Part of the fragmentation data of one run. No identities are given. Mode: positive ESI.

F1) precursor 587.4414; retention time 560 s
{"peak_list": {"105.0688": 47, "106.0687": 52, "123.1168": 47, "160.1176": 48, "167.0867": 67, "167.1047": 45, "170.1049": 74, "186.1314": 51, "197.1363": 48, "207.1216": 56, "283.1050": 54, "293.7033": 48, "318.2047": 47, "335.2434": 47, "337.2578": 47, "367.1982": 56, "429.2433": 51, "476.8602": 52, "578.0645": 54, "584.4166": 56, "584.8862": 67, "585.4277": 100}}

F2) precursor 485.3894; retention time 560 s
{"peak_list": {"153.0924": 71, "159.0742": 93, "165.1246": 70, "171.0275": 75, "172.9825": 68, "187.1113": 88, "201.0547": 85, "218.1276": 66, "226.9474": 83, "247.1753": 78, "328.9006": 66, "331.3522": 76, "342.7733": 64, "383.1170": 66, "385.2429": 81, "398.0582": 71, "415.3268": 81, "436.5058": 66, "454.1732": 76, "470.3162": 100, "477.2688": 71, "483.3480": 88}}

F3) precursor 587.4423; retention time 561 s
{"peak_list": {"106.0728": 24, "133.1036": 37, "149.1008": 24, "175.1426": 58, "206.1061": 25, "221.1286": 53, "227.1694": 24, "266.2008": 26, "275.2014": 27, "276.1977": 24, "291.2053": 26, "294.2152": 26, "311.2509": 26, "315.2243": 30, "317.2072": 57, "336.2462": 27, "419.3070": 35, "443.2131": 27, "493.3656": 30, "569.4185": 30, "584.4205": 28, "585.4206": 100}}

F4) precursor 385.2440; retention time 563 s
{"peak_list": {"75.1080": 22, "107.0836": 24, "109.1034": 27, "135.1186": 28, "140.0019": 22, "147.1140": 37, "163.1461": 24, "231.1732": 28, "257.2187": 23, "287.1299": 24, "291.1679": 27, "295.1990": 28, "315.2191": 23, "330.3399": 23, "342.2355": 27, "344.3963": 24, "345.2944": 25, "354.1181": 25, "369.1571": 22, "382.4370": 58, "383.3676": 100, "383.4458": 53}}

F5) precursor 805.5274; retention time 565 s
{"peak_list": {"201.0351": 44, "315.1001": 39, "331.1859": 44, "333.2053": 39, "373.1056": 39, "455.1866": 37, "495.2935": 73, "525.2662": 73, "551.2780": 72, "552.2816": 42, "567.3149": 70, "591.3132": 43, "593.3295": 50, "633.3928": 54, "675.3676": 54, "678.4268": 67, "679.4124": 47, "717.4160": 86, "718.4283": 41, "802.5348": 39, "803.4952": 100, "803.5568": 76}}

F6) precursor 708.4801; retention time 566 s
{"peak_list": {"177.9570": 42, "187.1087": 71, "202.1286": 45, "217.1531": 41, "221.1065": 39, "226.9506": 40, "227.0226": 43, "245.1397": 42, "362.9322": 46, "418.3013": 46, "431.0919": 39, "432.1885": 47, "453.1520": 54, "515.4595": 50, "582.1872": 40, "596.8277": 57, "623.4003": 39, "652.3447": 42, "688.4764": 39, "704.4999": 45, "705.4979": 100, "706.5228": 41}}

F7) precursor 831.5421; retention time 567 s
{"peak_list": {"153.0949": 16, "185.0400": 17, "205.1245": 17, "373.0998": 19, "473.3639": 17, "500.1357": 18, "507.4076": 23, "519.2901": 47, "521.3159": 18, "535.2824": 25, "553.2949": 100, "554.3020": 44, "578.0549": 20, "578.3085": 20, "591.3065": 24, "703.4001": 21, "715.4358": 21, "743.4348": 35, "813.5099": 27, "815.5220": 17, "828.6108": 27, "829.5136": 17}}

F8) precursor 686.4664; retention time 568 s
{"peak_list": {"99.1176": 40, "138.1364": 47, "147.1193": 43, "166.0885": 39, "175.1515": 42, "188.1011": 46, "200.0995": 36, "248.1404": 40, "322.1866": 41, "335.2658": 40, "337.1524": 47, "357.0647": 38, "406.1198": 41, "407.2114": 42, "473.2737": 43, "533.2917": 53, "577.2427": 38, "589.1616": 42, "667.4005": 39, "683.9793": 100, "684.4269": 49, "684.4783": 71}}

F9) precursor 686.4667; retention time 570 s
{"peak_list": {"99.0424": 61, "186.0733": 57, "221.1158": 61, "223.1505": 75, "236.0497": 76, "261.1956": 60, "263.2387": 66, "281.2404": 58, "327.1570": 60, "355.3035": 60, "371.1875": 70, "409.1342": 57, "461.4217": 61, "505.4115": 60, "665.4129": 65, "671.4483": 57, "676.8583": 57, "683.3608": 57, "683.4286": 100, "683.9180": 57, "684.4656": 71, "684.9543": 57}}

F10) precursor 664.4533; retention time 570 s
{"peak_list": {"124.9701": 76, "166.0905": 100, "226.9494": 68, "232.1249": 69, "233.1752": 71, "249.1605": 69, "249.1825": 79, "268.1304": 71, "279.2282": 71, "283.2866": 71, "301.2036": 76, "350.2610": 68, "370.2640": 86, "393.2970": 73, "463.3260": 77, "493.4081": 69, "511.3030": 87, "524.3361": 69, "538.3134": 81, "591.8364": 68, "599.8470": 68, "615.4617": 73}}

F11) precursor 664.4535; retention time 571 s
{"peak_list": {"97.0677": 39, "163.1107": 38, "197.0260": 38, "201.1566": 34, "221.1510": 34, "226.9508": 74, "229.1537": 36, "236.0555": 34, "263.1378": 35, "344.1273": 35, "388.2139": 39, "392.1804": 34, "485.2808": 36, "503.3638": 36, "616.8639": 36, "653.4464": 36, "658.3823": 39, "661.4653": 44, "661.9592": 100, "662.4218": 44, "662.4682": 35, "662.9520": 72}}

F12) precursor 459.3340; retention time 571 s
{"peak_list": {"166.0519": 39, "168.0556": 56, "185.8885": 38, "188.9837": 41, "201.0070": 37, "207.1276": 37, "277.2825": 47, "287.2694": 40, "317.1872": 38, "335.1746": 38, "346.8054": 43, "362.1631": 51, "408.2401": 42, "415.3446": 39, "419.2929": 54, "420.1923": 37, "426.0831": 39, "456.2757": 41, "456.3650": 91, "457.2667": 43, "457.3036": 100, "457.3604": 45}}

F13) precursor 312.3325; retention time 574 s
{"peak_list": {"79.0529": 39, "117.0697": 46, "117.9585": 41, "124.0062": 40, "148.1250": 32, "163.1563": 43, "175.1486": 53, "187.2039": 39, "217.1002": 32, "219.2077": 41, "227.1724": 41, "245.1895": 37, "271.1362": 52, "271.1690": 50, "272.0479": 32, "273.2190": 36, "281.1863": 32, "289.6859": 55, "292.9195": 33, "308.1747": 33, "310.2040": 34, "310.3133": 100}}

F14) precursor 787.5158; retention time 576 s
{"peak_list": {"109.0241": 46, "167.9987": 50, "197.1152": 45, "237.2217": 44, "243.0853": 50, "243.9415": 46, "244.1280": 66, "259.2015": 48, "276.1302": 47, "311.2469": 92, "323.2301": 49, "337.2678": 83, "345.2095": 45, "363.2544": 45, "494.2711": 61, "495.2813": 77, "509.2737": 100, "521.2989": 61, "535.2908": 46, "543.0601": 62, "713.3937": 50, "783.4941": 52}}

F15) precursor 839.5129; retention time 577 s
{"peak_list": {"118.1209": 40, "133.0658": 37, "226.9498": 84, "270.9891": 52, "287.1852": 37, "313.2793": 39, "339.1872": 37, "363.9379": 39, "401.3305": 56, "462.3493": 36, "497.3123": 36, "566.8947": 52, "583.2568": 100, "584.1774": 40, "584.2482": 53, "585.2547": 36, "613.4763": 39, "617.5120": 40, "688.4112": 41, "793.5093": 37, "825.4193": 41, "837.5744": 48}}

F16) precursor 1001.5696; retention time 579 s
{"peak_list": {"134.0711": 7, "226.9521": 7, "264.1723": 8, "320.9731": 8, "347.2057": 8, "396.1630": 9, "415.1854": 8, "424.3676": 9, "427.0736": 7, "593.3132": 8, "655.3231": 13, "656.3273": 8, "681.3418": 9, "682.3393": 8, "933.5550": 100, "934.5565": 86, "935.5599": 22, "997.6054": 8, "998.5634": 8, "998.6147": 10, "999.6242": 9, "999.6987": 8}}

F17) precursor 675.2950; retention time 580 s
{"peak_list": {"145.1009": 30, "244.1871": 32, "390.1569": 31, "468.9106": 31, "475.2551": 33, "502.2272": 32, "513.2015": 46, "529.2491": 60, "555.2310": 36, "565.2813": 73, "566.2797": 38, "573.2512": 66, "583.2316": 36, "584.2352": 59, "585.2349": 44, "586.2352": 38, "587.2557": 95, "588.2668": 100, "600.2260": 44, "601.2308": 51, "642.4351": 52, "673.4022": 41}}

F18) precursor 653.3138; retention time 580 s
{"peak_list": {"226.9506": 28, "400.2174": 19, "442.2103": 22, "479.2456": 50, "480.2459": 22, "507.2729": 33, "534.2651": 20, "537.2443": 58, "538.2462": 22, "551.2633": 29, "552.2712": 29, "562.2578": 30, "565.2801": 40, "566.2863": 100, "567.2908": 43, "568.3047": 32, "593.2708": 24, "620.4174": 25, "620.9105": 28, "651.3475": 20, "651.4297": 33, "651.6483": 20}}

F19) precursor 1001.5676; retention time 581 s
{"peak_list": {"159.0844": 6, "179.0817": 6, "238.1237": 6, "269.1835": 5, "297.1823": 6, "302.1570": 6, "309.2133": 6, "333.2207": 7, "396.2024": 6, "466.5302": 8, "476.3999": 6, "608.4549": 6, "619.3967": 5, "655.3316": 8, "656.3314": 7, "681.3406": 15, "933.5502": 100, "934.5530": 52, "935.5560": 28, "936.5755": 6, "955.4980": 6, "960.4769": 7}}

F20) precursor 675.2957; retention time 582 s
{"peak_list": {"105.0729": 36, "135.0659": 45, "162.9021": 39, "221.1477": 37, "235.1693": 37, "296.9557": 45, "299.1615": 59, "334.1026": 39, "390.2117": 44, "450.3219": 42, "513.8337": 42, "531.2659": 38, "545.2695": 36, "565.2764": 45, "567.2949": 65, "584.2305": 73, "585.2263": 69, "587.2661": 100, "588.2571": 59, "631.4703": 37, "643.2470": 43, "644.2518": 42}}

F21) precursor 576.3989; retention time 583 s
{"peak_list": {"149.0977": 39, "155.1135": 43, "161.1347": 42, "217.0737": 45, "220.1110": 39, "221.1359": 39, "295.2236": 53, "300.1399": 38, "306.8902": 45, "313.7544": 38, "408.2595": 39, "472.2213": 38, "482.2729": 40, "550.7808": 49, "555.4800": 38, "565.3856": 54, "565.8984": 100, "572.8416": 39, "573.3861": 56, "573.4432": 58, "573.8972": 65, "574.4026": 89}}

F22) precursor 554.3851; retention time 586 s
{"peak_list": {"117.0677": 59, "210.1084": 86, "227.0738": 62, "249.1822": 66, "254.1642": 80, "256.2880": 61, "257.1202": 72, "262.2503": 62, "264.1272": 88, "278.2511": 65, "293.2197": 68, "358.2653": 86, "402.1311": 70, "417.2378": 70, "419.2302": 63, "505.3125": 63, "543.3802": 76, "551.3192": 61, "551.3878": 84, "551.9034": 65, "552.3893": 100, "552.4256": 77}}

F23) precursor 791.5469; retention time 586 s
{"peak_list": {"107.0838": 61, "151.1120": 63, "244.0879": 69, "335.2473": 62, "335.2877": 78, "336.2568": 59, "364.9941": 61, "404.7574": 69, "466.5309": 100, "496.2912": 75, "509.3067": 63, "511.1772": 65, "511.2848": 86, "521.3101": 77, "525.2686": 63, "527.1693": 63, "539.2864": 79, "581.3502": 95, "727.4525": 74, "758.5204": 63, "789.4092": 63, "789.5085": 85}}

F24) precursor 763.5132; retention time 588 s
{"peak_list": {"123.0818": 31, "135.0825": 31, "147.0833": 47, "163.1033": 36, "215.1463": 31, "237.2222": 31, "252.0937": 36, "304.1986": 36, "309.2524": 29, "311.2582": 67, "312.2590": 31, "317.1025": 34, "319.2253": 29, "367.2221": 34, "469.1141": 30, "495.2892": 100, "503.2321": 36, "509.2852": 41, "510.2820": 38, "603.4556": 45, "625.7391": 42, "761.4537": 29}}

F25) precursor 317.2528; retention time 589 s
{"peak_list": {"121.1115": 38, "129.9170": 40, "160.0726": 26, "172.1828": 41, "173.1347": 24, "186.2199": 25, "197.7727": 37, "201.1596": 26, "206.7757": 24, "241.2947": 30, "249.9149": 26, "253.9011": 26, "275.1527": 36, "279.1084": 24, "283.1626": 41, "284.1883": 36, "299.1829": 30, "314.3336": 26, "315.1145": 43, "315.1676": 25, "315.1926": 31, "315.2273": 100}}

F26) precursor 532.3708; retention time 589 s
{"peak_list": {"144.0745": 46, "159.1248": 59, "183.1287": 42, "199.1240": 41, "200.1166": 38, "210.1259": 44, "239.1171": 50, "253.0189": 39, "265.0208": 38, "357.1627": 38, "377.2624": 39, "406.2404": 49, "445.3324": 54, "479.3373": 39, "510.0705": 40, "521.3690": 42, "521.8553": 90, "525.2979": 40, "529.3727": 63, "529.4063": 51, "529.8874": 100, "530.3896": 79}}

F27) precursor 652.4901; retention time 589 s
{"peak_list": {"174.0262": 53, "181.1359": 48, "186.0868": 43, "193.0850": 50, "196.1416": 47, "209.0886": 55, "211.0818": 43, "283.1023": 41, "283.2731": 58, "308.1369": 47, "340.1777": 46, "353.1010": 42, "372.0889": 50, "457.2544": 76, "537.2471": 43, "551.2728": 43, "606.4633": 63, "608.4066": 66, "615.0715": 43, "634.4557": 100, "635.4037": 47, "649.4369": 64}}

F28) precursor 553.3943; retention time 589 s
{"peak_list": {"98.0329": 40, "145.1025": 41, "146.1073": 48, "169.1126": 45, "171.1086": 36, "177.1114": 39, "235.2370": 47, "251.2475": 42, "254.1389": 36, "283.0421": 37, "291.1963": 40, "323.8679": 37, "355.2921": 47, "369.1427": 37, "386.2718": 37, "455.3593": 37, "488.1747": 49, "493.0367": 41, "550.3665": 41, "550.6841": 41, "551.3324": 100, "551.5336": 37}}

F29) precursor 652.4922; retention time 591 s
{"peak_list": {"107.0898": 55, "127.1484": 56, "159.0441": 45, "172.1146": 49, "205.1045": 51, "225.1612": 47, "229.1354": 55, "242.1017": 52, "267.3125": 54, "271.1985": 48, "307.0717": 67, "319.2245": 53, "323.2480": 58, "333.1516": 53, "386.3218": 62, "397.2289": 50, "571.0809": 50, "583.3880": 47, "620.4073": 50, "634.4677": 100, "649.4298": 50, "650.4547": 68}}

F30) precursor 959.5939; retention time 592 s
{"peak_list": {"145.0554": 33, "203.1598": 27, "234.9925": 33, "335.1744": 29, "360.1395": 26, "362.9170": 26, "381.1527": 28, "385.0206": 28, "394.2006": 28, "395.2325": 29, "484.0406": 28, "508.2555": 28, "679.2201": 26, "681.3442": 100, "682.3453": 47, "683.3393": 35, "687.3752": 28, "689.4761": 28, "741.1450": 32, "928.1878": 29, "955.5398": 28, "956.5083": 33}}

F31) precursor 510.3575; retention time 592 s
{"peak_list": {"135.1146": 63, "210.1111": 71, "259.1471": 67, "282.3162": 71, "286.3121": 55, "329.2417": 58, "332.1427": 58, "351.2593": 57, "373.2255": 63, "409.2658": 70, "430.0521": 59, "441.3593": 63, "451.2815": 55, "461.2413": 58, "485.2981": 58, "485.8067": 55, "493.5531": 57, "499.3548": 59, "502.7921": 58, "503.9218": 62, "504.7262": 57, "508.3611": 100}}

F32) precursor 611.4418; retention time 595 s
{"peak_list": {"133.1012": 26, "137.0975": 28, "166.1391": 26, "200.9534": 37, "257.1074": 26, "265.1924": 22, "295.2269": 22, "317.2048": 51, "318.2159": 22, "319.2274": 100, "320.2269": 29, "330.2054": 23, "337.0428": 23, "343.2899": 20, "355.2919": 20, "395.0984": 21, "397.3643": 26, "473.9407": 25, "521.3369": 20, "543.3158": 22, "576.3967": 36, "609.4130": 30}}

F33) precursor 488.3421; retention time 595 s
{"peak_list": {"151.0924": 55, "154.0570": 60, "155.1185": 70, "195.0949": 52, "200.8660": 55, "208.0538": 68, "223.0017": 64, "254.1546": 100, "277.1103": 51, "280.1165": 55, "301.1377": 63, "319.1538": 74, "335.1602": 55, "351.2059": 51, "352.1927": 70, "383.2852": 53, "389.0889": 68, "477.3441": 63, "485.3414": 96, "485.7896": 71, "486.1231": 55, "486.3498": 86}}

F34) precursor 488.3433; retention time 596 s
{"peak_list": {"135.0848": 53, "160.1129": 58, "188.1033": 54, "197.0904": 50, "202.8652": 46, "208.0626": 43, "210.1144": 60, "226.9420": 47, "309.1368": 43, "326.8438": 51, "337.2440": 57, "352.0622": 50, "379.2734": 46, "418.8679": 49, "420.1968": 48, "444.2454": 44, "477.3285": 51, "478.3531": 54, "485.7943": 92, "486.2496": 56, "486.2857": 59, "486.3576": 100}}

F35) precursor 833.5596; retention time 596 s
{"peak_list": {"162.0730": 63, "225.0810": 71, "243.0806": 79, "275.1978": 78, "313.2703": 100, "350.2311": 77, "498.2337": 86, "502.1327": 60, "521.3019": 63, "523.3220": 81, "553.2895": 79, "587.4694": 92, "588.4717": 95, "592.3035": 76, "593.3395": 64, "608.3662": 82, "611.4599": 74, "745.4586": 65, "787.5052": 78, "788.5032": 93, "831.5163": 85, "831.5700": 72}}

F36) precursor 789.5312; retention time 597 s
{"peak_list": {"206.1437": 14, "306.1488": 16, "311.2632": 19, "337.2663": 46, "368.2523": 16, "495.2927": 100, "496.2947": 15, "509.2718": 20, "521.3311": 21, "525.2659": 16, "535.2913": 27, "536.2878": 17, "581.3287": 14, "613.4769": 17, "719.5101": 17, "785.5336": 14, "786.0487": 14, "786.5259": 14, "786.5510": 18, "787.4984": 28, "787.5773": 26, "787.6621": 17}}

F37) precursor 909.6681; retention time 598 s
{"peak_list": {"131.0695": 70, "196.0552": 57, "245.1214": 58, "266.9519": 59, "289.1413": 57, "309.2172": 57, "312.1603": 71, "313.1843": 63, "364.2950": 64, "428.9762": 71, "503.3552": 63, "516.3597": 58, "544.0167": 58, "578.5538": 82, "600.3975": 57, "627.2878": 62, "630.2221": 86, "634.8601": 58, "839.4881": 100, "839.5544": 63, "907.4586": 92, "907.5466": 84}}

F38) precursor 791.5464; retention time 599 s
{"peak_list": {"149.1395": 7, "150.1035": 7, "153.1273": 12, "219.2111": 8, "249.1474": 7, "259.2041": 10, "319.2169": 7, "334.2574": 7, "337.2770": 11, "338.2644": 9, "495.2913": 61, "496.2935": 9, "510.2754": 9, "511.2887": 9, "512.1913": 9, "513.2929": 9, "521.3000": 15, "535.2885": 13, "537.3011": 24, "629.4731": 7, "679.4067": 11, "789.5117": 100}}

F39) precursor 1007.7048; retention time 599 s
{"peak_list": {"133.1190": 46, "169.1049": 51, "171.0436": 44, "183.1422": 44, "226.9588": 81, "253.1596": 46, "321.0448": 44, "335.2005": 47, "409.1940": 50, "466.5270": 46, "554.2908": 45, "591.4140": 100, "611.2799": 49, "664.2018": 49, "675.4797": 93, "682.2328": 48, "751.4398": 75, "752.4426": 58, "807.5077": 48, "1005.6025": 45, "1005.6805": 58, "1005.8600": 47}}

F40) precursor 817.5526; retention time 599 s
{"peak_list": {"149.1346": 10, "161.0688": 11, "230.1190": 9, "265.0694": 9, "280.2567": 12, "310.3172": 11, "313.2705": 10, "336.2566": 9, "351.2487": 9, "360.7598": 10, "375.1895": 10, "459.1331": 9, "521.3094": 12, "537.2966": 17, "539.3351": 10, "591.4989": 12, "591.5652": 9, "812.6111": 9, "813.4877": 12, "815.5110": 28, "816.0015": 10, "817.5411": 100}}

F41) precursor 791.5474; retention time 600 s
{"peak_list": {"127.0399": 6, "235.2065": 7, "312.2553": 7, "338.2796": 7, "351.2505": 7, "491.3715": 9, "493.2910": 12, "495.2921": 16, "496.2920": 15, "507.3672": 7, "511.2870": 16, "512.2875": 11, "521.3068": 16, "522.3151": 12, "525.2523": 6, "531.4005": 6, "613.4783": 11, "693.4136": 8, "787.5729": 6, "788.4579": 7, "788.5331": 9, "789.5102": 100}}

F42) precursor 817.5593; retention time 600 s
{"peak_list": {"191.0000": 41, "198.1339": 39, "212.1530": 37, "251.0708": 41, "252.0809": 42, "253.1596": 38, "262.2580": 54, "315.2022": 46, "354.2688": 38, "419.2794": 38, "455.3201": 42, "499.1981": 41, "521.3065": 97, "522.3088": 75, "537.3083": 82, "540.3514": 39, "584.4327": 39, "592.4985": 40, "609.4136": 39, "654.5948": 57, "814.5043": 46, "815.5076": 100}}

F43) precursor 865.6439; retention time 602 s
{"peak_list": {"120.0886": 61, "187.0680": 64, "277.1400": 47, "294.9465": 56, "304.1392": 46, "343.1312": 58, "362.1859": 59, "383.1759": 50, "387.0414": 100, "417.1382": 48, "436.2860": 57, "447.2491": 48, "455.3027": 46, "566.8992": 67, "570.2448": 47, "583.2603": 92, "584.2657": 72, "635.4483": 53, "711.3387": 46, "738.3146": 47, "767.3452": 74, "862.5305": 54}}

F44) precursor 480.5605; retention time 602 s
{"peak_list": {"97.0226": 47, "108.0849": 43, "117.0655": 48, "139.0360": 39, "158.9540": 45, "209.1546": 52, "213.1163": 42, "242.2878": 39, "255.1422": 44, "256.3070": 53, "301.1307": 55, "302.0569": 55, "310.2082": 43, "342.6595": 46, "411.2856": 43, "435.1852": 40, "437.3363": 100, "438.3387": 68, "444.3078": 83, "447.3122": 41, "475.1588": 41, "478.5572": 49}}

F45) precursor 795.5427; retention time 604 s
{"peak_list": {"103.0372": 12, "123.1170": 11, "260.2056": 10, "337.2749": 15, "368.2062": 11, "378.9997": 10, "385.2904": 10, "415.3153": 10, "462.1653": 10, "511.2851": 22, "512.2863": 13, "521.3083": 16, "522.3108": 17, "558.8492": 10, "567.2975": 10, "665.5149": 11, "679.4029": 13, "693.4217": 13, "774.5909": 14, "791.5256": 81, "792.5278": 100, "793.5335": 26}}

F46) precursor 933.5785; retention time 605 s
{"peak_list": {"135.0784": 46, "143.0919": 46, "263.1383": 78, "287.1615": 45, "297.2288": 42, "376.2075": 46, "391.2390": 44, "461.1903": 41, "471.1157": 46, "491.2835": 44, "601.5144": 41, "639.3954": 43, "655.3304": 62, "657.3448": 100, "657.4100": 59, "658.4131": 45, "675.4286": 70, "771.4940": 73, "861.8799": 53, "892.4456": 48, "929.5148": 92, "930.5049": 59}}

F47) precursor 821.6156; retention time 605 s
{"peak_list": {"185.0457": 34, "192.0713": 37, "201.0437": 29, "201.1114": 37, "207.1058": 37, "261.1318": 31, "289.2138": 38, "301.0877": 47, "313.2770": 32, "328.3167": 29, "521.3167": 35, "522.1913": 29, "522.3096": 33, "592.5060": 29, "648.2446": 29, "664.4114": 29, "751.5175": 45, "786.0582": 31, "806.5457": 29, "817.5328": 94, "818.5547": 100, "819.5459": 56}}

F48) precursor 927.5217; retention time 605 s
{"peak_list": {"133.0683": 5, "209.0759": 5, "265.1368": 14, "293.1488": 5, "297.1208": 4, "360.2493": 4, "409.2271": 5, "467.2672": 5, "512.1938": 3, "613.2998": 4, "621.3998": 4, "645.2266": 4, "669.2608": 19, "670.2595": 9, "671.2565": 14, "672.2453": 5, "789.5179": 4, "791.5215": 5, "792.5410": 4, "922.9903": 5, "924.5753": 4, "925.5010": 100}}

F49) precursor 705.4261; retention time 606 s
{"peak_list": {"147.0734": 13, "158.9673": 27, "226.9511": 54, "230.0282": 13, "252.8206": 14, "297.1860": 13, "313.2757": 19, "377.0749": 18, "384.3221": 17, "393.2997": 18, "409.0988": 31, "410.7450": 16, "427.1094": 100, "428.1147": 24, "430.9130": 25, "443.3226": 15, "463.2740": 15, "466.5285": 14, "482.3043": 13, "498.8865": 14, "669.4327": 16, "703.4867": 21}}

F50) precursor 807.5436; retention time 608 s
{"peak_list": {"172.0052": 3, "189.0118": 3, "205.0806": 2, "301.1399": 12, "302.1436": 5, "371.2484": 2, "397.1432": 4, "413.2646": 100, "414.2677": 53, "415.2710": 10, "473.3215": 4, "497.3083": 3, "521.3085": 4, "522.3097": 2, "525.2650": 6, "677.3865": 33, "678.3896": 16, "679.4009": 5, "681.4142": 2, "761.4781": 7, "789.5123": 4, "805.5410": 3}}

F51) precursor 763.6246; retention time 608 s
{"peak_list": {"337.2755": 3, "371.2531": 14, "372.2607": 6, "393.2971": 100, "394.2992": 21, "395.3043": 3, "413.2643": 16, "414.2650": 7}}

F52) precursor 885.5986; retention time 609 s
{"peak_list": {"109.1031": 4, "167.1088": 4, "171.0116": 3, "299.1240": 3, "323.2053": 3, "394.8608": 3, "413.2647": 53, "414.2670": 11, "451.3676": 4, "451.4169": 3, "452.3805": 3, "486.7416": 4, "495.2981": 100, "495.4924": 4, "496.2999": 32, "497.2999": 8, "536.3127": 4, "692.4111": 3, "815.5176": 4, "818.5472": 5, "821.5382": 4, "882.5844": 4}}

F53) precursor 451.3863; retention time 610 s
{"peak_list": {"120.0908": 17, "153.1617": 11, "183.1394": 17, "209.9066": 16, "211.1454": 13, "229.1086": 12, "263.1643": 14, "295.8565": 17, "312.9519": 17, "385.1772": 12, "385.2124": 16, "410.2533": 14, "412.2187": 14, "412.2550": 13, "413.2643": 100, "414.2699": 20, "428.2675": 14, "434.4923": 15, "436.3237": 11, "449.1959": 11, "449.3361": 17, "449.4026": 14}}

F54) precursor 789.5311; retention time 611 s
{"peak_list": {"161.1318": 14, "183.1384": 23, "243.0785": 14, "279.1482": 13, "291.1890": 16, "309.1332": 13, "451.3737": 33, "452.3787": 15, "495.2942": 65, "496.2931": 13, "497.3016": 22, "509.2674": 69, "510.2721": 24, "521.3104": 100, "522.3164": 26, "523.3165": 16, "535.2808": 20, "613.4788": 14, "785.5347": 30, "787.0305": 14, "787.4858": 21, "787.5626": 36}}

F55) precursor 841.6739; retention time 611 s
{"peak_list": {"207.1421": 9, "226.9536": 12, "301.1414": 14, "411.1204": 10, "413.2650": 100, "414.2698": 32, "415.2629": 14, "451.3757": 82, "451.4300": 16, "452.3792": 25, "522.3302": 10, "566.1559": 10, "566.8956": 15, "567.8856": 9, "583.2473": 24, "587.4503": 10, "617.5146": 9, "702.8646": 14, "770.4897": 17, "838.5590": 10, "839.4954": 14, "839.6674": 10}}

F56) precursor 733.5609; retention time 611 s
{"peak_list": {"173.1242": 67, "226.9435": 67, "263.1255": 64, "278.7593": 75, "292.1779": 90, "298.1819": 72, "302.1782": 72, "313.2935": 78, "336.9442": 84, "351.2299": 96, "458.2804": 76, "463.3985": 66, "477.1784": 69, "477.3436": 76, "523.3655": 69, "550.3954": 66, "566.3074": 64, "617.4476": 85, "711.9709": 67, "730.4788": 100, "731.3128": 100, "731.4371": 66}}

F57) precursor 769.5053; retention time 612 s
{"peak_list": {"132.9858": 26, "162.1388": 26, "185.1270": 25, "215.1841": 25, "223.2042": 30, "226.9502": 34, "237.2147": 40, "277.2131": 54, "311.2541": 34, "325.2395": 47, "326.2336": 26, "337.2724": 48, "429.3802": 31, "433.2985": 26, "491.2601": 80, "519.2981": 47, "587.4677": 100, "588.4712": 70, "606.4901": 35, "722.3635": 26, "766.4924": 35, "767.5380": 75}}

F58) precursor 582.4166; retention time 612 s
{"peak_list": {"117.1432": 57, "177.0875": 52, "183.1125": 65, "187.1443": 74, "206.1351": 61, "209.0713": 53, "227.1818": 65, "257.0980": 55, "267.1958": 63, "421.1232": 55, "478.3529": 55, "483.7786": 53, "520.5863": 57, "535.7028": 56, "571.4037": 57, "571.9144": 55, "575.7759": 54, "579.2626": 74, "579.3247": 63, "579.7751": 56, "580.4248": 100, "580.9103": 59}}

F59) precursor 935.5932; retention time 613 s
{"peak_list": {"179.1059": 18, "226.9496": 22, "389.2343": 21, "405.1284": 19, "466.5655": 18, "499.3181": 17, "528.1753": 19, "583.2256": 21, "589.4661": 20, "590.4716": 18, "643.2098": 30, "655.3173": 24, "657.3448": 100, "658.3507": 58, "681.3417": 88, "682.3503": 20, "771.5042": 19, "773.5219": 29, "774.5247": 32, "866.5103": 19, "932.5384": 25, "933.5563": 24}}

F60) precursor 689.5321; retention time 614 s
{"peak_list": {"153.1272": 74, "158.9716": 53, "225.1228": 49, "231.1344": 63, "257.1841": 57, "291.2059": 60, "327.2000": 57, "345.0955": 54, "352.9140": 63, "384.2521": 49, "386.2560": 55, "392.2240": 61, "422.2021": 49, "446.2483": 51, "455.2945": 52, "489.3096": 55, "588.4084": 52, "613.4585": 59, "655.4429": 53, "685.5217": 54, "687.3946": 88, "687.4966": 100}}

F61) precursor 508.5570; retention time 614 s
{"peak_list": {"130.9010": 44, "155.1012": 31, "169.0116": 30, "169.1022": 30, "195.8463": 32, "230.0917": 31, "239.0986": 39, "254.2912": 32, "256.2659": 55, "259.2820": 48, "283.0688": 41, "283.1793": 33, "284.2906": 100, "286.3024": 47, "352.3908": 34, "367.1417": 36, "371.1642": 31, "397.2177": 33, "441.2992": 30, "443.3019": 42, "505.5320": 32, "506.4771": 49}}

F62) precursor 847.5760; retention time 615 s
{"peak_list": {"145.0533": 26, "194.0902": 18, "251.2381": 19, "339.3018": 38, "340.2880": 19, "347.2165": 100, "420.2485": 20, "426.2850": 19, "466.5315": 19, "488.1353": 21, "523.3257": 28, "527.3455": 20, "565.3011": 35, "566.3045": 35, "588.4716": 29, "663.4893": 22, "685.5043": 26, "686.4835": 24, "805.3942": 19, "813.4813": 32, "843.5405": 20, "845.5300": 43}}

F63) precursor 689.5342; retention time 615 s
{"peak_list": {"109.1033": 59, "121.1269": 56, "205.1906": 59, "213.1543": 61, "236.1506": 58, "271.1631": 69, "297.1452": 56, "303.0612": 75, "313.1783": 56, "325.2089": 61, "351.1966": 59, "351.2712": 65, "357.2682": 70, "375.2282": 69, "384.1354": 63, "410.2261": 66, "427.3664": 63, "514.4037": 93, "602.4673": 59, "685.4748": 58, "686.5050": 100, "686.9402": 72}}

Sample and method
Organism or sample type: Cyanobacteria
Mass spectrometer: maXis
Preparation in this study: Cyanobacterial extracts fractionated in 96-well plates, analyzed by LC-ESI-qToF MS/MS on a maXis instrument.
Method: LC-ESI-qToF MS/MS, maXis
Data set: Cyanobacteria
